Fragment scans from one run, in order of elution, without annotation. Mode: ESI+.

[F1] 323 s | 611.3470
[120.0810,7]
[148.0580,8]
[169.1333,20]
[197.1277,31]
[209.0938,7]
[217.1311,11]
[245.1126,100]
[246.1164,12]
[296.1978,26]
[297.2019,9]
[342.1800,22]
[365.1440,12]
[395.2623,13]
[427.2677,10]
[455.2645,14]
[472.2918,7]
[492.3172,8]
[583.3229,11]

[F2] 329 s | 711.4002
[120.0799,16]
[136.0747,11]
[171.1493,15]
[199.1435,13]
[199.1792,43]
[227.1742,100]
[228.1777,17]
[229.1560,8]
[256.1424,14]
[261.1187,9]
[281.2212,10]
[284.1426,9]
[299.1416,10]
[326.2422,40]
[327.2473,9]
[417.7163,13]
[418.2188,10]
[425.3131,14]

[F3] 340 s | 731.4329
[120.0804,4]
[183.1481,4]
[199.1794,35]
[200.1843,9]
[215.1396,6]
[227.1749,69]
[228.1799,12]
[243.1352,14]
[263.1381,100]
[264.1432,15]
[328.2233,7]
[356.2170,82]
[357.2200,22]
[376.2231,11]
[441.3045,9]
[469.3000,23]
[470.3047,6]
[731.4304,6]

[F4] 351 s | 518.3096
[123.0716,69]
[129.0997,54]
[130.0859,72]
[139.0911,52]
[147.1119,100]
[151.0752,69]
[153.0558,58]
[175.1107,86]
[177.0540,59]
[203.9632,50]
[208.0973,67]
[229.1555,55]
[299.1329,57]
[302.1653,51]
[335.2332,60]
[343.1712,85]
[350.7004,54]
[445.2013,57]

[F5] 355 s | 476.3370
[107.0878,19]
[120.0791,17]
[130.0630,23]
[132.0799,26]
[136.0744,18]
[145.0998,20]
[162.1125,18]
[166.0866,28]
[184.0695,31]
[185.1319,18]
[197.1345,20]
[227.1449,19]
[268.1306,100]
[299.1351,35]
[300.1542,24]
[318.0946,20]
[337.2486,24]
[466.2269,25]

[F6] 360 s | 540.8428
[141.1029,12]
[148.0041,12]
[158.0940,12]
[175.1174,26]
[199.1812,19]
[201.1222,100]
[214.1539,18]
[225.1264,12]
[229.1202,43]
[242.1502,21]
[255.1435,53]
[272.1729,40]
[342.2046,11]
[355.2332,16]
[362.2443,12]
[368.2312,16]
[385.2564,19]
[498.3375,31]

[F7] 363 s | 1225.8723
[337.2522,11]
[355.2660,96]
[355.8814,4]
[356.2674,66]
[357.2695,8]
[373.2773,100]
[373.9073,4]
[374.2781,78]
[375.2798,10]
[391.2852,70]
[392.2872,17]
[781.5598,4]
[799.5726,17]
[800.5745,8]
[817.5846,25]
[818.5862,16]

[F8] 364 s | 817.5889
[213.1637,6]
[241.1944,5]
[245.1534,6]
[319.2416,8]
[337.2531,26]
[338.2556,5]
[355.2674,100]
[355.8831,6]
[356.2678,91]
[357.2695,12]
[373.2759,92]
[374.2775,42]
[375.2795,5]
[391.2845,16]

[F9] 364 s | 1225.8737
[337.2526,8]
[355.2659,93]
[356.2674,56]
[357.2694,5]
[373.2768,100]
[374.2778,67]
[375.2800,7]
[391.2849,57]
[392.2877,12]
[799.5715,11]
[800.5744,6]
[817.5835,22]
[818.5858,11]

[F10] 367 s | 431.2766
[144.0432,11]
[148.0755,9]
[162.1123,51]
[166.0869,6]
[179.1399,5]
[224.1086,6]
[230.1786,8]
[247.1234,7]
[277.2181,7]
[291.1102,7]
[295.2249,21]
[309.1255,7]
[355.2598,8]
[357.2730,6]
[372.1456,13]
[411.2209,7]
[429.2360,6]
[431.2760,100]

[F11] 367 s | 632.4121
[159.1145,6]
[204.0883,5]
[213.1657,5]
[247.1656,4]
[313.2169,5]
[337.2508,7]
[355.2628,100]
[356.2647,27]
[357.2730,5]
[373.2724,18]
[374.2793,4]
[411.2173,10]
[429.2294,15]
[430.2296,5]
[447.2413,28]
[448.2457,9]
[465.2509,29]
[483.2622,13]

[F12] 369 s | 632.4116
[159.1184,9]
[213.1638,6]
[299.1382,7]
[337.2525,12]
[353.2473,8]
[355.2627,100]
[356.2639,21]
[357.2751,6]
[371.2579,7]
[373.2717,23]
[411.2161,11]
[429.2331,15]
[447.2398,33]
[448.2418,10]
[465.2520,23]
[466.2539,10]
[483.2638,12]
[484.2631,9]

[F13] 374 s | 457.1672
[103.0533,7]
[117.0687,9]
[137.0607,6]
[154.0977,6]
[160.0750,6]
[167.0854,11]
[181.1007,11]
[182.0948,21]
[190.0423,6]
[193.1018,5]
[210.0914,14]
[211.1109,35]
[212.1159,5]
[222.1014,7]
[238.1220,100]
[239.1239,21]
[268.1317,69]
[269.1376,12]

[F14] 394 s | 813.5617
[245.1559,13]
[253.1608,5]
[271.1720,21]
[317.2290,8]
[335.2407,36]
[336.2434,9]
[353.2526,100]
[354.2546,32]
[355.2628,6]
[371.2625,62]
[372.2646,14]
[389.2731,46]
[390.2757,11]

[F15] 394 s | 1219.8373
[271.1720,8]
[335.2403,20]
[336.2435,5]
[353.2528,88]
[354.2546,29]
[355.2598,4]
[371.2624,62]
[372.2649,14]
[389.2743,100]
[390.2763,34]
[391.2790,5]
[407.2825,8]
[795.5483,6]
[813.5613,32]
[814.5635,21]
[815.5646,4]

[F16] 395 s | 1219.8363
[271.1724,6]
[335.2406,14]
[353.2523,86]
[354.2546,22]
[371.2625,48]
[372.2651,11]
[389.2738,100]
[390.2760,27]
[407.2831,15]
[408.2856,5]
[795.5482,4]
[813.5598,25]
[814.5627,11]

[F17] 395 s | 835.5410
[353.2509,6]
[429.2656,100]
[430.2683,22]
[431.2702,4]
[447.2757,13]

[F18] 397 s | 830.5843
[271.1710,11]
[335.2384,21]
[353.2504,100]
[354.2534,27]
[368.2969,38]
[369.2989,14]
[371.2610,60]
[372.2612,13]
[386.3078,17]
[389.2713,88]
[390.2726,25]
[407.2830,78]
[408.2839,20]
[422.3288,13]
[424.3089,28]
[429.2636,54]
[435.2615,12]
[629.3935,19]

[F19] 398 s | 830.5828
[271.1693,14]
[335.2398,24]
[336.2437,9]
[353.2493,100]
[354.2531,36]
[368.2965,35]
[369.3014,13]
[371.2609,63]
[372.2649,18]
[386.3094,11]
[389.2705,91]
[390.2737,20]
[407.2802,73]
[408.2832,25]
[422.3300,14]
[424.3062,28]
[429.2647,58]
[629.3889,15]

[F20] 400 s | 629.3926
[199.1503,7]
[215.1438,7]
[225.1625,7]
[281.2283,14]
[307.2435,42]
[308.2435,11]
[325.2538,100]
[326.2571,41]
[343.2654,46]
[344.2674,17]
[361.2738,7]
[363.3066,15]
[364.3078,7]
[381.3160,26]
[382.3202,9]
[399.3278,10]
[463.2338,7]
[557.3491,7]

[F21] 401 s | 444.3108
[117.0708,5]
[196.1131,27]
[197.1161,10]
[224.1069,6]
[252.1400,100]
[253.1429,53]
[254.1450,6]

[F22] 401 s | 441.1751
[117.0703,4]
[196.1133,27]
[224.1081,5]
[252.1401,100]
[253.1425,15]

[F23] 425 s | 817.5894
[159.1161,5]
[213.1635,7]
[245.1533,13]
[247.1687,4]
[261.1841,4]
[319.2418,8]
[337.2523,21]
[338.2556,6]
[355.2677,100]
[355.8844,9]
[356.2684,97]
[357.2696,17]
[373.2768,99]
[374.2780,71]
[375.2799,9]
[391.2838,10]

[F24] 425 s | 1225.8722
[337.2525,5]
[355.2657,86]
[356.2672,44]
[357.2698,5]
[373.2771,100]
[374.2783,75]
[375.2799,8]
[391.2843,22]
[392.2879,5]
[781.5604,6]
[799.5721,21]
[800.5746,10]
[817.5845,39]
[818.5880,30]
[819.5883,10]

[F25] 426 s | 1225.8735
[337.2523,6]
[355.2660,87]
[356.2675,49]
[357.2695,6]
[373.2775,100]
[373.9086,5]
[374.2787,80]
[375.2800,11]
[391.2849,24]
[392.2871,6]
[781.5606,6]
[799.5729,19]
[800.5751,10]
[817.5847,39]
[818.5882,29]
[819.5893,10]

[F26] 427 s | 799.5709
[175.1058,11]
[213.1601,10]
[281.2248,12]
[319.9232,9]
[339.2686,16]
[355.2622,100]
[356.2652,41]
[357.2795,14]
[358.2752,10]
[373.2726,57]
[374.2751,26]
[384.7293,10]
[389.2613,11]
[392.3250,10]
[393.2773,17]
[395.2910,13]
[590.3192,11]
[702.4117,10]

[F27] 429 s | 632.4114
[199.1461,5]
[245.1528,5]
[337.2519,5]
[355.2630,100]
[356.2656,27]
[357.2673,5]
[373.2727,12]
[429.2303,5]
[447.2407,30]
[448.2456,8]
[465.2517,42]
[466.2553,15]
[483.2628,10]

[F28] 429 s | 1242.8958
[355.2628,48]
[356.2661,12]
[373.2739,100]
[374.2759,26]
[391.2834,14]
[392.2863,5]
[426.3213,86]
[427.3239,24]
[431.2762,23]
[799.5700,6]
[817.5818,40]
[818.5841,19]
[819.5877,5]
[834.6107,6]
[839.5645,7]
[855.5273,5]
[856.5302,5]

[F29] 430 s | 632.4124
[159.1170,5]
[355.2629,100]
[356.2648,25]
[373.2713,11]
[429.2307,6]
[447.2411,32]
[448.2429,8]
[465.2509,46]
[466.2551,10]
[483.2625,7]

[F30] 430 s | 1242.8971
[355.2631,43]
[356.2660,13]
[373.2734,100]
[374.2766,22]
[391.2831,15]
[426.3213,91]
[427.3245,27]
[431.2770,18]
[799.5696,7]
[817.5816,42]
[818.5840,15]
[819.5886,5]
[834.6060,7]
[839.5644,6]
[855.5276,4]

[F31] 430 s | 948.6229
[132.1019,22]
[150.0577,15]
[337.2524,24]
[338.2572,6]
[355.2607,7]
[486.3028,100]
[487.3067,39]
[488.3049,13]
[504.3129,57]
[505.3168,22]
[506.3166,6]
[522.3244,39]
[523.3273,11]
[540.3351,37]
[540.3862,18]
[541.3391,13]
[541.3841,8]
[542.3403,12]

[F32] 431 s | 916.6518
[118.0857,6]
[337.2521,17]
[338.2531,6]
[355.2628,4]
[454.3316,100]
[455.3351,33]
[456.3377,6]
[472.3422,57]
[473.3456,15]
[490.3516,29]
[491.3545,10]
[508.3631,38]
[509.3651,14]

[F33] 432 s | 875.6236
[157.0864,5]
[253.1957,6]
[355.2621,37]
[356.2675,8]
[373.2740,27]
[374.2761,6]
[395.2932,9]
[399.3245,4]
[413.3047,100]
[414.3063,26]
[415.3134,4]
[431.3148,58]
[432.3180,21]
[433.3260,5]
[470.3451,6]
[871.4951,4]
[872.4977,4]

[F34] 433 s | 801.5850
[245.1524,5]
[337.2517,6]
[355.2630,100]
[356.2663,27]
[357.2718,4]
[373.2737,43]
[374.2765,11]

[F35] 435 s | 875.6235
[355.2627,41]
[356.2678,9]
[373.2730,26]
[374.2751,5]
[381.3131,7]
[395.2947,7]
[399.3244,14]
[413.3045,100]
[414.3073,30]
[415.3102,5]
[417.3351,9]
[431.3150,62]
[432.3177,19]
[470.3849,4]

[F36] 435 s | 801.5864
[247.1654,5]
[279.2292,5]
[337.2550,6]
[355.2630,100]
[356.2661,27]
[357.2699,7]
[373.2724,44]
[374.2772,14]
[489.3153,8]

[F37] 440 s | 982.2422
[339.2685,8]
[357.2816,100]
[358.2828,54]
[359.2850,6]
[375.2895,13]

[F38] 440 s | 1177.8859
[339.2680,11]
[357.2822,100]
[358.2830,70]
[359.2851,7]
[375.2899,27]
[376.2926,6]

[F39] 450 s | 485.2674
[162.1124,100]
[163.1145,10]
[324.1626,11]
[426.1943,22]
[427.1976,7]

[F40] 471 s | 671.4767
[184.0703,5]
[263.2367,5]
[337.2019,8]
[339.2481,8]
[353.1984,8]
[355.2147,35]
[356.2154,9]
[371.2061,4]
[373.2259,100]
[374.2300,29]
[375.2258,7]
[391.2350,8]
[671.4788,10]

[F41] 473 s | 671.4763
[207.1353,9]
[255.1300,9]
[269.1226,7]
[299.1338,12]
[323.1812,9]
[338.2357,8]
[339.2475,9]
[355.2147,40]
[356.2227,9]
[366.2124,8]
[371.2014,9]
[373.2241,100]
[374.2301,27]
[384.2580,8]
[394.2226,7]
[429.2942,9]
[441.2890,7]
[671.4708,12]

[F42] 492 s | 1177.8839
[339.2682,9]
[357.2826,100]
[357.8985,5]
[358.2834,79]
[359.2852,9]
[375.2902,33]
[376.2928,9]
[393.2999,5]
[785.5939,6]

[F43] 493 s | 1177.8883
[339.2685,12]
[357.2833,100]
[357.9000,6]
[358.2839,93]
[359.2854,11]
[375.2905,39]
[376.2928,10]
[393.3004,6]
[785.5930,7]

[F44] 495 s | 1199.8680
[357.2785,13]
[415.2825,100]
[416.2854,24]
[417.2880,5]
[433.2924,15]
[434.2959,4]
[807.5748,4]

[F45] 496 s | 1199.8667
[357.2785,11]
[415.2820,100]
[416.2850,26]
[433.2925,15]
[434.2940,5]

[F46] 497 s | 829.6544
[127.1120,5]
[149.1316,5]
[163.1499,6]
[175.1466,7]
[189.1637,11]
[201.1639,6]
[203.1811,5]
[215.1789,6]
[257.2256,9]
[357.2793,55]
[358.2818,20]
[365.3185,12]
[383.3298,46]
[384.3314,17]
[401.3407,100]
[402.3442,39]
[419.3525,10]
[420.3519,5]

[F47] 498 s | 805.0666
[161.1323,4]
[357.2782,57]
[358.2812,16]
[359.2834,4]
[415.2817,100]
[416.2842,18]
[431.2456,9]
[433.2915,15]
[449.2574,10]

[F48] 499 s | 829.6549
[189.1626,6]
[201.1628,6]
[203.1793,4]
[243.2087,6]
[357.2784,26]
[358.2817,5]
[365.3190,4]
[383.3295,16]
[384.3326,5]
[401.3412,100]
[402.3444,26]
[403.3495,7]
[419.3508,12]

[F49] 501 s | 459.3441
[135.1169,22]
[149.1308,20]
[163.1459,14]
[175.1511,15]
[177.1624,15]
[201.1627,16]
[329.1187,21]
[409.1790,22]
[411.2003,26]
[412.1978,18]
[416.2841,14]
[421.0779,13]
[429.2133,21]
[431.2419,19]
[447.2202,15]
[449.2516,29]
[457.2922,21]
[459.3434,100]

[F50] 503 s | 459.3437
[121.0974,13]
[131.0882,13]
[145.1011,19]
[147.0518,13]
[149.1304,13]
[157.0183,14]
[161.1297,19]
[189.1649,17]
[209.0047,13]
[248.0877,12]
[285.2494,18]
[299.1328,21]
[357.2763,30]
[411.1926,14]
[412.1880,18]
[425.3120,14]
[457.3292,16]
[459.3443,100]

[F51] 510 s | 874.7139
[349.2899,25]
[350.2946,12]
[365.3204,20]
[367.3001,90]
[368.3033,30]
[381.3180,7]
[383.3298,31]
[384.3345,11]
[385.3104,100]
[386.3125,24]
[397.3110,8]
[403.3203,16]
[404.3271,9]
[415.3233,11]
[421.3303,7]
[438.3559,18]
[443.3136,9]
[457.3283,13]

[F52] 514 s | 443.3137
[120.0674,5]
[121.0977,6]
[147.1113,5]
[149.1401,5]
[159.0751,12]
[201.0505,10]
[201.0984,5]
[202.1321,7]
[204.1883,8]
[213.1202,6]
[216.0732,7]
[217.0777,5]
[247.1187,8]
[268.0906,5]
[275.0545,6]
[360.2805,6]
[441.1904,6]
[443.3130,100]

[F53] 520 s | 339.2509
[95.0873,8]
[107.0870,8]
[131.0815,9]
[141.1361,8]
[154.9456,9]
[157.0975,15]
[161.1347,12]
[179.0099,9]
[196.1320,13]
[212.0714,8]
[223.1477,8]
[256.2227,8]
[289.0708,8]
[306.2534,9]
[322.2708,22]
[331.2101,9]
[337.2403,8]
[339.2507,100]

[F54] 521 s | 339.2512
[78.0016,13]
[93.0841,12]
[97.1031,13]
[101.0550,13]
[101.0770,13]
[109.0978,14]
[117.0825,16]
[131.0861,14]
[137.0932,18]
[137.9977,14]
[145.1037,13]
[147.1155,28]
[155.0867,14]
[168.0531,12]
[174.1358,13]
[321.2612,13]
[322.2668,19]
[339.2519,100]

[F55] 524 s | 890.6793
[337.2523,6]
[383.2941,90]
[384.2979,28]
[384.3322,13]
[401.3050,100]
[402.3078,41]
[403.3109,6]
[419.3146,16]
[420.3207,5]
[437.3263,10]
[454.3559,11]
[454.3833,10]
[455.3943,6]
[459.3077,15]

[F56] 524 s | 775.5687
[337.2369,9]
[339.2506,100]
[340.2539,27]
[459.3083,25]
[460.3101,16]

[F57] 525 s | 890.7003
[337.2516,12]
[383.2935,100]
[383.3253,38]
[384.2982,27]
[384.3301,16]
[385.2967,6]
[401.3041,97]
[401.3394,63]
[402.3090,26]
[402.3404,22]
[419.3144,35]
[437.3243,9]
[454.3833,19]
[455.3898,5]
[459.3089,15]

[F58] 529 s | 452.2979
[140.0645,12]
[145.1023,11]
[170.0413,13]
[185.1004,9]
[228.1819,11]
[253.1946,11]
[275.2023,11]
[282.2779,100]
[283.2799,18]
[289.1279,8]
[357.2079,11]
[383.2957,12]
[383.3317,19]
[389.3206,9]
[414.3930,9]
[417.2893,8]
[434.2917,12]
[452.2967,54]

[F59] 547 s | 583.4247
[184.0726,4]
[293.1786,23]
[294.1818,10]
[295.2247,6]
[311.1886,80]
[312.1931,22]
[313.1941,8]
[329.1995,100]
[330.2031,23]
[347.2083,58]
[347.2955,4]
[348.2123,14]
[349.2202,5]
[583.4222,17]

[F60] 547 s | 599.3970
[307.1367,10]
[309.1505,78]
[310.1539,21]
[311.1514,5]
[325.1615,12]
[327.1619,100]
[328.1642,25]
[331.1886,4]
[345.1716,7]

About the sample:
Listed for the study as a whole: Homo sapiens, Rattus norvegicus
Instrument: maXis
Preparation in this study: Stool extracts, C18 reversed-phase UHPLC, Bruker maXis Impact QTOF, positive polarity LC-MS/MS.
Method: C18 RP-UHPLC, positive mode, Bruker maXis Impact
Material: stool
Project: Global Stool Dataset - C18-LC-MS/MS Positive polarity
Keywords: Stool
